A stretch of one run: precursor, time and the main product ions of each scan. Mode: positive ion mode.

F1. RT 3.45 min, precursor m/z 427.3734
> 99.116 33
> 101.059 450
> 111.043 999
> 129.053 905
> 136.060 509
> 147.063 40
> 177.030 41
> 269.208 181
> 298.048 86
> 348.066 93

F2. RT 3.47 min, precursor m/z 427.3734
> 111.026 44
> 128.964 105
> 269.123 999
> 287.185 257
> 298.002 81
> 409.296 33

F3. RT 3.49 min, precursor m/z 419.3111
> 71.100 34
> 85.104 95
> 127.086 632
> 149.041 176
> 275.145 999
> 293.183 487
> 328.988 71
> 333.945 43
> 346.833 33
> 400.778 101
> 402.286 40

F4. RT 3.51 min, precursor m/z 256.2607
> 86.099 68
> 109.106 33
> 156.113 35
> 158.114 47
> 174.922 41
> 180.099 31
> 185.081 65
> 193.094 42
> 203.124 34
> 211.211 68
> 211.945 75
> 214.268 48
> 215.097 74
> 220.156 148
> 221.198 164
> 238.197 999
> 239.138 572

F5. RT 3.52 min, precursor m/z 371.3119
> 101.059 247
> 111.043 630
> 120.964 41
> 129.053 652
> 147.063 137
> 149.043 110
> 195.033 79
> 266.996 146
> 281.047 53
> 283.047 45
> 285.006 814
> 299.060 34
> 301.057 51
> 355.066 999

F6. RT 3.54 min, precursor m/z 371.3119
> 128.984 156
> 147.000 114
> 241.104 157
> 259.146 510
> 355.099 999

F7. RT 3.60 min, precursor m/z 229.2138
> 69.078 57
> 87.006 60
> 89.054 598
> 97.110 61
> 101.114 107
> 103.020 999
> 111.067 49
> 115.101 73
> 117.029 533
> 121.084 51
> 125.117 171
> 131.083 290
> 135.125 120
> 137.026 34
> 139.146 95
> 141.149 51
> 145.102 192
> 149.062 43
> 152.945 135
> 156.122 34
> 157.071 44
> 159.145 159
> 163.169 134
> 173.180 283
> 177.133 54
> 181.109 110
> 187.192 214
> 193.248 77
> 197.128 34
> 201.243 122
> 209.143 119
> 211.045 323
> 212.214 108

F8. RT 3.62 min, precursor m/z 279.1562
> 149.106 182
> 166.914 228
> 205.045 999
> 233.194 49
> 235.126 65
> 243.298 41
> 251.258 38
> 261.193 256
> 262.192 43

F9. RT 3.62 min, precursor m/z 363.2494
> 142.080 49
> 149.022 599
> 164.077 41
> 176.064 331
> 188.030 82
> 204.144 49
> 210.047 999
> 281.260 55
> 341.723 46
> 359.422 48

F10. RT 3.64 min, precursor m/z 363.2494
> 148.962 264
> 210.073 137
> 247.024 999
> 265.109 158
> 345.087 238
> 346.130 74
> 354.792 33

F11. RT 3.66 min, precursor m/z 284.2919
> 89.117 66
> 133.110 100
> 134.125 103
> 152.052 66
> 165.098 51
> 171.137 40
> 177.119 74
> 178.140 332
> 195.173 35
> 196.127 73
> 213.162 102
> 214.209 129
> 222.203 49
> 223.101 32
> 224.218 47
> 238.292 58
> 239.201 999
> 240.204 58
> 242.007 38
> 248.219 101
> 252.149 56
> 266.227 568
> 267.144 553
> 275.200 91

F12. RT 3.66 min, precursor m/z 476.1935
> 100.111 34
> 131.068 36
> 133.084 999
> 149.043 34
> 177.110 225
> 221.081 34
> 221.135 34
> 225.040 33
> 459.275 51

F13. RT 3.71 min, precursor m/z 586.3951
> 175.112 41
> 285.013 34
> 359.073 40
> 371.181 34
> 381.123 33
> 411.279 44
> 412.275 44
> 421.079 154
> 431.284 137
> 432.100 30
> 436.019 31
> 455.139 62
> 487.269 999
> 488.369 50
> 496.295 35
> 497.405 162
> 501.013 61
> 506.320 56
> 514.150 37
> 527.168 68
> 538.306 37
> 548.455 36
> 550.217 88
> 551.477 31
> 554.343 114
> 562.883 44
> 566.550 118
> 568.168 294
> 569.117 141
> 570.344 47
> 575.079 43
> 576.334 51
> 577.791 33
> 580.876 57

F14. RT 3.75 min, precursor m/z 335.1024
> 91.053 103
> 114.036 118
> 160.041 999
> 176.068 625
> 189.067 174
> 204.031 206
> 215.126 34
> 217.061 550
> 220.039 139
> 222.041 216
> 289.096 38
> 303.137 81
> 317.092 61

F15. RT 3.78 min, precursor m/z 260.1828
> 60.033 32
> 85.064 110
> 201.027 999
> 228.159 47
> 242.212 149
> 243.078 134

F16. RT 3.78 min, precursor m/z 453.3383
> 209.162 40
> 228.157 21
> 322.245 132
> 340.255 41
> 435.328 679
> 453.338 999

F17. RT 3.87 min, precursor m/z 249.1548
> 52.986 44
> 109.081 44
> 120.100 43
> 134.969 52
> 136.075 420
> 137.097 73
> 146.097 42
> 156.045 38
> 157.958 52
> 161.050 130
> 174.129 31
> 175.003 85
> 179.203 110
> 181.062 31
> 190.011 60
> 193.082 84
> 203.131 55
> 203.975 34
> 205.244 45
> 207.090 91
> 208.201 32
> 217.091 41
> 221.145 115
> 231.244 999
> 232.125 241

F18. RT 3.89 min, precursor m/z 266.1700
> 104.016 52
> 121.087 31
> 123.074 212
> 128.127 72
> 147.014 69
> 163.927 56
> 168.130 64
> 189.051 63
> 192.246 61
> 194.219 44
> 200.120 71
> 202.955 88
> 207.012 92
> 209.980 60
> 220.201 82
> 222.124 43
> 225.014 44
> 225.919 44
> 228.792 39
> 230.186 72
> 231.045 134
> 234.076 59
> 235.938 33
> 237.171 68
> 238.027 132
> 239.855 47
> 248.044 999
> 249.045 437

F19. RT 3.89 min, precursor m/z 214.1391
> 95.085 18
> 102.000 16
> 122.979 33
> 140.998 202
> 152.815 10
> 158.025 107
> 167.971 21
> 168.075 18
> 168.794 9
> 191.023 15
> 196.095 14
> 198.950 10
> 214.139 999

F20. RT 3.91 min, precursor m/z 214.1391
> 85.113 40
> 139.024 64
> 144.158 74
> 158.007 999
> 168.074 47
> 169.094 44
> 170.132 54
> 178.165 151
> 179.195 123
> 182.093 48
> 185.977 49
> 196.245 895
> 197.166 852

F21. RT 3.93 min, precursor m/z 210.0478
> 110.065 64
> 113.049 56
> 124.008 125
> 136.078 109
> 146.068 77
> 150.047 248
> 154.027 92
> 175.107 222
> 178.124 50
> 181.076 73
> 182.183 119
> 192.200 999
> 193.170 760
> 194.115 125

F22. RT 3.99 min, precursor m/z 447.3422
> 99.100 164
> 141.161 806
> 149.185 108
> 203.096 43
> 210.129 42
> 264.835 58
> 274.188 56
> 282.188 44
> 283.183 70
> 289.170 999
> 296.896 37
> 299.120 61
> 307.140 643
> 319.203 34
> 329.024 35
> 329.947 46
> 331.993 38
> 356.216 38
> 357.964 58
> 360.162 57
> 362.064 56
> 364.968 33
> 373.157 85
> 382.372 83
> 384.211 85
> 387.083 189
> 397.194 41
> 402.163 52
> 403.179 105
> 404.049 57
> 412.017 63
> 420.081 36
> 429.215 721
> 430.102 205
> 431.150 529
> 438.991 287

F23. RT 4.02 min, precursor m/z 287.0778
> 177.082 999
> 184.232 32
> 212.967 39
> 227.018 38
> 246.083 37
> 255.044 821
> 257.184 299
> 260.050 34
> 269.168 439
> 270.246 142

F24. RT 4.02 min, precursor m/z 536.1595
> 147.064 75
> 149.043 574
> 167.053 105
> 221.081 147
> 223.060 97
> 225.039 48
> 239.092 38
> 281.048 999
> 299.058 934
> 326.961 85
> 341.014 108
> 344.972 201
> 359.024 155
> 415.032 552
> 503.104 35

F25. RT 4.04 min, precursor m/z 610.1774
> 147.063 47
> 149.043 464
> 167.054 65
> 184.070 42
> 221.081 619
> 225.039 62
> 239.092 237
> 266.996 216
> 281.047 400
> 285.006 916
> 299.058 454
> 326.957 60
> 341.012 40
> 344.973 146
> 355.065 999
> 400.979 309
> 415.033 62
> 418.988 108

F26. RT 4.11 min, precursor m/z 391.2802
> 71.096 64
> 113.045 244
> 148.966 797
> 166.975 192
> 261.021 230
> 279.061 999

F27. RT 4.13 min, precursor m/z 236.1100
> 138.126 999
> 159.063 217
> 171.868 154
> 181.863 30
> 189.879 186
> 194.884 63
> 199.874 59
> 212.894 375
> 222.890 127
> 227.923 56

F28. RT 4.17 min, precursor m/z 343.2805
> 100.996 86
> 118.987 361
> 142.950 51
> 153.037 37
> 171.056 32
> 173.208 48
> 181.152 33
> 189.240 44
> 213.095 71
> 219.174 47
> 225.016 36
> 228.093 31
> 231.090 999
> 240.230 704
> 243.063 307
> 253.177 46
> 256.186 60
> 272.334 42
> 283.052 100
> 285.247 349
> 286.093 44
> 287.233 60
> 297.339 36
> 298.303 71
> 299.256 35
> 302.859 47
> 325.121 334
> 326.176 236
> 327.154 66

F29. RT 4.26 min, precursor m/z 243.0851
> 86.071 30
> 141.011 37
> 151.102 32
> 154.115 44
> 169.036 155
> 183.073 86
> 197.167 31
> 198.125 162
> 199.079 214
> 201.000 42
> 207.195 165
> 211.173 47
> 213.134 92
> 225.146 320
> 226.084 999

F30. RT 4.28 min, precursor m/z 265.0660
> 93.071 26
> 95.084 50
> 106.954 17
> 109.100 26
> 122.070 57
> 123.078 42
> 123.115 27
> 133.098 30
> 135.115 43
> 146.150 24
> 149.129 25
> 154.085 21
> 155.012 24
> 160.040 20
> 188.979 170
> 206.136 43
> 207.119 29
> 222.973 569
> 223.975 307
> 224.973 22
> 228.758 17
> 247.163 44
> 247.237 56
> 265.066 999

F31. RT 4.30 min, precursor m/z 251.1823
> 95.084 42
> 117.090 109
> 120.981 34
> 123.079 31
> 123.116 36
> 135.115 32
> 138.991 88
> 153.068 107
> 209.912 67
> 223.059 56
> 223.975 61
> 227.922 999
> 233.034 78
> 233.188 86
> 237.918 302
> 241.984 215

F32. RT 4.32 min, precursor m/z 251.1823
> 59.035 173
> 105.091 36
> 117.033 999
> 123.003 68
> 135.127 189
> 137.037 32
> 139.112 35
> 149.150 59
> 175.110 727
> 191.185 64
> 193.094 220
> 204.862 66
> 207.034 53
> 209.096 40
> 215.198 92
> 218.980 33
> 223.155 43
> 233.169 789
> 234.198 44

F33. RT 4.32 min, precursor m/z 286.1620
> 97.004 40
> 98.983 36
> 124.998 47
> 126.090 100
> 154.084 102
> 160.975 45
> 168.075 59
> 168.994 34
> 177.065 999
> 198.110 125
> 227.124 34
> 269.191 31

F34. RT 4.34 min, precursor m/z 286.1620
> 154.151 89
> 168.205 45
> 176.971 105
> 198.139 105
> 227.133 31
> 240.139 40
> 241.300 38
> 242.118 999
> 268.104 227
> 269.203 316

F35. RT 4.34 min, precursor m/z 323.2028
> 98.983 163
> 99.040 55
> 99.989 54
> 113.058 632
> 121.897 55
> 129.937 51
> 131.069 999
> 149.047 52
> 166.998 70
> 189.109 136
> 194.994 74
> 199.811 49
> 225.003 233
> 233.197 46
> 252.026 123
> 253.000 59
> 253.030 77
> 276.812 314
> 286.808 201
> 295.015 56
> 299.827 144

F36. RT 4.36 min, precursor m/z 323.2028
> 72.980 50
> 112.969 257
> 130.997 832
> 135.062 78
> 153.170 40
> 159.030 36
> 171.151 90
> 175.070 47
> 189.046 932
> 203.039 46
> 206.158 39
> 207.195 399
> 208.988 43
> 210.997 188
> 239.204 33
> 241.181 47
> 247.110 878
> 253.134 92
> 260.966 39
> 262.942 222
> 265.174 999
> 268.997 51
> 277.177 32
> 281.201 43
> 287.197 47
> 305.159 857
> 306.061 102

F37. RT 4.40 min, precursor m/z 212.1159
> 130.112 42
> 137.042 56
> 138.067 47
> 142.065 999
> 151.986 55
> 166.062 49
> 167.067 58
> 170.109 132
> 177.170 77
> 193.187 62
> 194.119 812
> 195.058 196

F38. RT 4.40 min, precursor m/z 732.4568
> 143.116 63
> 171.111 138
> 184.071 77
> 185.126 63
> 185.161 45
> 199.178 65
> 213.157 73
> 225.156 124
> 227.172 83
> 237.120 71
> 239.169 45
> 270.178 999
> 284.193 133
> 298.206 34
> 326.241 31
> 338.239 57
> 341.214 110
> 355.265 150
> 383.261 423
> 397.276 36
> 409.274 47
> 426.300 66
> 454.297 107
> 468.349 51
> 496.345 35

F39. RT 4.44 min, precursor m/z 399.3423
> 98.983 64
> 101.059 215
> 101.095 89
> 111.043 609
> 129.053 508
> 143.009 144
> 147.063 45
> 199.070 999
> 202.859 32
> 225.086 36
> 243.770 30
> 255.192 131
> 280.901 37
> 299.158 281

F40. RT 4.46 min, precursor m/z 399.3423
> 128.998 150
> 199.016 110
> 255.141 961
> 273.237 316
> 299.119 999
> 300.047 32
> 322.929 41
> 339.025 44
> 381.288 96

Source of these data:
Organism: Homo sapiens
MS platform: LTQ Orbitrap Velos
This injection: strain: Calu-3; extract: MPLEx chloroform/methanol, organic phase (lipids); material: cultured lung cells, lipid extract; time: 24 h; method: lipidomics LC-MS/MS, positive mode, C18 column, LTQ Orbitrap Velos; treatment: pandemic H1N1 influenza virus (Cal04)
Title: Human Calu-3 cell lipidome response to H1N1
